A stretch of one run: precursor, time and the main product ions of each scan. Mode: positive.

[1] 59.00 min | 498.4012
391.745; 100 | 480.131; 19 | 453.184; 13 | 453.344; 13 | 481.107; 9 | 291.196; 9 | 216.123; 9 | 409.026; 6 | 284.684; 6 | 470.039; 5 | 478.210; 5 | 480.093; 5 | 397.104; 4 | 481.346; 4 | 496.309; 4

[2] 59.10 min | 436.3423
336.228; 100 | 337.232; 56 | 226.191; 53 | 417.322; 30 | 209.165; 24 | 418.326; 23 | 210.149; 18 | 227.195; 16 | 210.168; 6 | 211.152; 6 | 228.160; 5 | 335.244; 5 | 391.342; 5

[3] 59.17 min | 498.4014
391.745; 100 | 392.246; 54 | 216.124; 15 | 291.194; 14 | 392.748; 9 | 455.030; 7 | 481.105; 7 | 411.168; 6 | 298.200; 6 | 284.685; 5 | 158.867; 4 | 339.979; 4 | 306.713; 4 | 175.219; 4 | 344.384; 4

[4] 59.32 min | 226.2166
208.170; 100 | 209.165; 22 | 226.217; 18 | 100.112; 15 | 180.175; 9

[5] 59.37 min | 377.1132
349.082; 100 | 331.071; 19 | 321.051; 14

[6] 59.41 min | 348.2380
321.051; 100 | 303.040; 30 | 331.071; 23 | 267.867; 4

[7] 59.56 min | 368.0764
351.069; 100 | 350.066; 72 | 337.212; 41

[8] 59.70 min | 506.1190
412.045; 100 | 413.049; 55 | 487.092; 54 | 412.101; 37 | 488.096; 32 | 384.050; 30 | 397.141; 14 | 461.114; 11 | 385.054; 10 | 306.076; 9 | 411.098; 9 | 398.150; 7 | 413.100; 7 | 477.191; 6 | 477.959; 5

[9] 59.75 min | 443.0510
397.058; 100 | 396.050; 27 | 413.053; 19 | 398.061; 4

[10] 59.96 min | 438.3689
394.314; 100 | 412.095; 55 | 422.114; 44 | 394.140; 24 | 422.171; 14 | 202.050; 13 | 393.310; 10 | 412.070; 8 | 394.082; 8 | 411.099; 7 | 413.085; 7 | 395.066; 6 | 366.088; 5 | 265.061; 5 | 424.094; 4

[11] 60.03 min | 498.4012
453.171; 100 | 391.745; 52 | 453.344; 24 | 453.308; 20 | 480.127; 16 | 452.169; 15 | 481.103; 13 | 409.028; 10 | 336.879; 7 | 447.776; 7 | 348.998; 7 | 358.199; 7 | 175.917; 6 | 231.044; 6 | 175.162; 6 | 138.077; 6 | 288.937; 6 | 244.886; 6

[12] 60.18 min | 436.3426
336.228; 100 | 337.232; 66 | 226.191; 50 | 418.326; 31 | 417.322; 27 | 209.165; 24 | 210.149; 19 | 227.195; 19 | 210.168; 9 | 391.342; 8 | 211.152; 6 | 228.159; 5 | 335.244; 4

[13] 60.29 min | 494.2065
449.150; 100 | 449.099; 31 | 393.087; 21

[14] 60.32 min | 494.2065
477.110; 100 | 477.073; 22 | 450.154; 21 | 467.052; 21 | 468.036; 20 | 449.385; 8 | 402.063; 6 | 449.044; 6 | 459.099; 5 | 356.910; 4 | 471.691; 4

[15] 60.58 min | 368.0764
351.069; 100 | 350.066; 65 | 337.212; 50 | 210.149; 4

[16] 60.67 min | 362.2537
318.199; 100 | 300.189; 67 | 336.050; 29 | 354.275; 26 | 317.196; 17 | 335.102; 13 | 299.186; 7 | 205.053; 5 | 281.980; 5 | 312.203; 5 | 229.045; 5 | 312.680; 5 | 294.958; 5 | 215.239; 5 | 134.088; 5 | 308.215; 4 | 99.956; 4 | 191.046; 4

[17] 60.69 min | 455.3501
437.339; 100 | 436.337; 70 | 209.165; 16 | 210.168; 16 | 337.232; 15 | 226.191; 6 | 227.195; 6 | 336.228; 5 | 435.333; 5 | 338.234; 4

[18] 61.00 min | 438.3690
394.315; 100 | 412.095; 47 | 422.114; 37 | 394.140; 20 | 393.312; 12 | 202.050; 9 | 422.172; 9 | 394.082; 7 | 412.070; 6 | 366.087; 5 | 395.066; 4

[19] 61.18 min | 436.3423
337.232; 100 | 336.228; 98 | 226.191; 50 | 418.326; 42 | 227.195; 27 | 417.322; 27 | 209.165; 27 | 210.149; 21 | 391.342; 21 | 210.168; 11 | 211.152; 9 | 335.245; 6 | 228.160; 4

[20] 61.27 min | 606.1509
525.270; 100 | 543.280; 67 | 387.201; 45 | 369.190; 17 | 433.808; 6 | 556.792; 5 | 269.107; 5 | 294.369; 5 | 213.113; 5 | 567.148; 5 | 497.401; 5 | 507.263; 5 | 375.309; 5 | 360.094; 4 | 509.779; 4 | 245.047; 4

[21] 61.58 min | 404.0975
388.115; 100 | 389.119; 79 | 373.092; 56 | 374.095; 40 | 342.110; 7 | 322.274; 6 | 343.114; 5 | 356.085; 4

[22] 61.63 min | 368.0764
351.069; 100 | 337.212; 60 | 350.066; 53 | 210.149; 5

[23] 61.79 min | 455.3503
437.339; 100 | 436.336; 51 | 209.165; 14 | 210.168; 13 | 337.231; 13 | 435.333; 5 | 338.234; 4 | 227.195; 4 | 336.228; 4

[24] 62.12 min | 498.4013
453.307; 100 | 171.138; 64 | 453.344; 13 | 480.127; 10 | 391.745; 8 | 481.102; 8 | 409.028; 7 | 453.180; 7 | 134.178; 5 | 492.724; 5 | 435.312; 5 | 132.095; 5 | 266.790; 5 | 316.870; 5 | 355.288; 5 | 262.150; 5 | 146.896; 5 | 308.309; 5

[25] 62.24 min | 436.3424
337.232; 100 | 336.228; 74 | 418.326; 42 | 226.192; 40 | 227.195; 28 | 209.165; 20 | 391.342; 19 | 210.149; 19 | 417.322; 13 | 210.168; 10 | 211.153; 8

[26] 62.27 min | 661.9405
643.491; 100 | 452.360; 98 | 562.397; 80 | 436.317; 65 | 326.281; 34 | 336.228; 34 | 644.494; 32 | 435.333; 31 | 453.363; 20 | 563.400; 19 | 337.213; 18 | 561.413; 13 | 309.254; 10 | 437.321; 9 | 209.165; 8 | 210.149; 7 | 327.284; 6 | 535.420; 6

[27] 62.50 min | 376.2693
349.082; 100 | 331.071; 17 | 321.051; 12 | 331.211; 8 | 313.201; 5

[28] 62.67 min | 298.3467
298.347; 100 | 289.079; 13 | 145.101; 2 | 280.264; 2 | 253.166; 2 | 280.097; 1 | 93.057; 1 | 186.213; 1 | 124.844; 1 | 252.058; 1 | 83.079; 1 | 147.946; 1

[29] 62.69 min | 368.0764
351.069; 100 | 337.212; 73 | 350.066; 58 | 210.149; 7 | 242.175; 4

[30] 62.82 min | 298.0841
289.079; 100 | 108.044; 8 | 280.264; 5

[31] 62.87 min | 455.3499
437.340; 100 | 436.337; 79 | 209.165; 19 | 337.232; 18 | 210.168; 18 | 226.191; 6 | 336.229; 5 | 227.195; 5 | 338.235; 5 | 211.152; 5 | 435.333; 5 | 418.326; 5 | 210.149; 4

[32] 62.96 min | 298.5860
289.079; 100 | 108.044; 10 | 290.082; 8 | 93.057; 5

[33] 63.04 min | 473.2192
455.209; 100 | 373.285; 82 | 391.296; 51 | 454.215; 5

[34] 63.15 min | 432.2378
388.182; 100 | 388.204; 21 | 268.126; 13 | 387.180; 11 | 418.125; 8 | 267.122; 7 | 370.174; 5 | 403.103; 4 | 250.116; 4

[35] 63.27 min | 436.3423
336.228; 100 | 337.232; 69 | 226.192; 50 | 418.326; 31 | 417.322; 29 | 209.165; 25 | 210.149; 18 | 227.195; 17 | 391.342; 12 | 210.168; 7 | 335.244; 6 | 211.152; 6

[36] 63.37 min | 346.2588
267.866; 100 | 301.201; 44 | 265.869; 41 | 283.191; 27 | 319.035; 18 | 266.853; 9 | 108.045; 8 | 239.081; 8 | 254.248; 7 | 169.064; 6 | 168.001; 6 | 314.791; 6 | 154.199; 6 | 227.886; 5 | 330.086; 5 | 333.747; 5 | 237.152; 5

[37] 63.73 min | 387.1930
332.134; 100 | 370.242; 38 | 331.131; 26 | 369.239; 13 | 356.226; 10 | 338.216; 6

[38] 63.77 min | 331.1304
276.071; 100 | 175.016; 99 | 176.019; 61 | 275.068; 33 | 232.081; 30 | 228.050; 14 | 290.248; 11 | 231.078; 9 | 287.081; 8 | 303.076; 8 | 304.081; 8 | 227.047; 7 | 232.039; 7 | 199.088; 6 | 81.950; 5 | 278.740; 5 | 273.751; 5 | 244.134; 5

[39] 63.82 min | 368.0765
351.069; 100 | 324.326; 71 | 337.212; 49 | 350.066; 42 | 210.149; 4

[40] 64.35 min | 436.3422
336.228; 100 | 337.232; 54 | 226.191; 53 | 417.322; 32 | 209.165; 27 | 418.326; 26 | 210.149; 18 | 227.195; 17 | 391.342; 15 | 210.168; 7 | 211.152; 6 | 335.244; 5 | 228.159; 5 | 326.280; 4

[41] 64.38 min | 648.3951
568.320; 100 | 586.331; 45 | 416.236; 43 | 415.233; 24 | 398.226; 23 | 397.222; 17 | 567.316; 15 | 585.327; 11 | 227.128; 6 | 551.329; 4

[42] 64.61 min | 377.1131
349.082; 100 | 331.072; 18 | 321.051; 14

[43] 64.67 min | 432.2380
268.126; 100 | 388.181; 80 | 267.123; 73 | 388.200; 51 | 320.919; 19 | 370.172; 15 | 322.916; 15 | 418.088; 9 | 387.178; 9 | 370.267; 8 | 387.197; 7 | 388.280; 6 | 415.082; 5 | 210.950; 5 | 353.177; 4

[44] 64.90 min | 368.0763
351.069; 100 | 350.066; 70 | 324.326; 67 | 337.212; 54 | 210.149; 4

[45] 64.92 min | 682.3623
663.507; 100 | 637.305; 28 | 664.510; 17 | 437.340; 8 | 436.336; 7

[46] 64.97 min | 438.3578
412.082; 100 | 410.077; 90 | 420.098; 60 | 338.234; 26 | 411.077; 23 | 411.097; 16 | 337.232; 14 | 419.330; 13 | 367.072; 12 | 421.101; 11 | 393.347; 10 | 392.345; 10 | 357.878; 10 | 210.185; 8 | 393.287; 8 | 424.093; 8 | 226.191; 7 | 392.065; 7

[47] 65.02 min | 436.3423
337.232; 100 | 410.077; 77 | 420.098; 68 | 392.345; 56 | 418.326; 43 | 227.195; 33 | 226.191; 32 | 336.228; 31 | 338.234; 25 | 210.185; 23 | 419.330; 17 | 209.165; 16 | 210.168; 15 | 211.152; 12 | 357.877; 12 | 210.149; 11 | 419.365; 10 | 391.342; 9

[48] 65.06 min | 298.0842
289.079; 100 | 288.071; 9 | 108.044; 9 | 93.057; 4

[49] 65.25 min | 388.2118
369.238; 100 | 370.242; 91 | 355.223; 32 | 356.226; 22 | 163.075; 22 | 338.216; 20 | 337.212; 19 | 343.154; 19 | 332.134; 7

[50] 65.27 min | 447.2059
391.143; 100 | 353.188; 99 | 428.300; 49 | 429.304; 22 | 297.125; 13

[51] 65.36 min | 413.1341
395.066; 100 | 395.124; 27 | 384.050; 10 | 394.083; 9 | 323.082; 7 | 341.092; 7 | 385.054; 5 | 366.087; 5 | 377.113; 4

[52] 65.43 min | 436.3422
336.228; 100 | 226.192; 52 | 337.232; 43 | 417.322; 32 | 209.165; 23 | 418.326; 19 | 210.149; 16 | 391.342; 15 | 227.195; 14 | 335.244; 6 | 210.168; 5 | 211.152; 4

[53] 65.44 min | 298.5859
289.079; 100 | 108.044; 9 | 290.082; 7 | 93.057; 4

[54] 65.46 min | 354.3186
313.292; 100 | 331.303; 87 | 295.281; 10

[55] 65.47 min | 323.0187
304.024; 100 | 305.028; 29 | 295.024; 15 | 251.034; 11 | 323.019; 10

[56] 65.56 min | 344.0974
209.165; 100 | 108.044; 87 | 298.070; 55 | 227.176; 45 | 335.093; 41 | 325.298; 21 | 326.290; 16 | 344.094; 14 | 334.259; 11 | 265.886; 10 | 109.048; 9 | 210.168; 9 | 224.129; 6 | 283.262; 6 | 90.126; 6 | 199.239; 5 | 307.680; 5 | 98.955; 5

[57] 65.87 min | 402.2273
237.112; 100 | 370.242; 68 | 369.238; 25 | 338.216; 12 | 357.170; 12 | 337.212; 5

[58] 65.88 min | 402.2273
238.116; 100 | 237.112; 74 | 371.245; 52 | 358.173; 15 | 388.115; 11 | 358.056; 10 | 373.092; 9 | 339.219; 7 | 385.081; 6 | 293.958; 5 | 370.242; 5 | 283.263; 5

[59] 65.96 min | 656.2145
611.160; 100 | 600.260; 65 | 596.528; 28 | 599.257; 14 | 555.131; 14 | 544.196; 12 | 353.189; 10 | 611.327; 8 | 611.473; 7 | 518.008; 5 | 291.360; 4 | 254.723; 4 | 207.214; 4

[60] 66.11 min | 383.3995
243.064; 100 | 365.320; 21 | 356.055; 12 | 338.305; 5 | 337.190; 5

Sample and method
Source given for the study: environmental samples
Acquired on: LTQ Orbitrap Velos Pro
Microcosm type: biotic
Health: hydraulic fracturing unimpacted
Treatment: DBNPA biocide
Time: day 21
Material: stream water
Setting: East Elk stream
Study: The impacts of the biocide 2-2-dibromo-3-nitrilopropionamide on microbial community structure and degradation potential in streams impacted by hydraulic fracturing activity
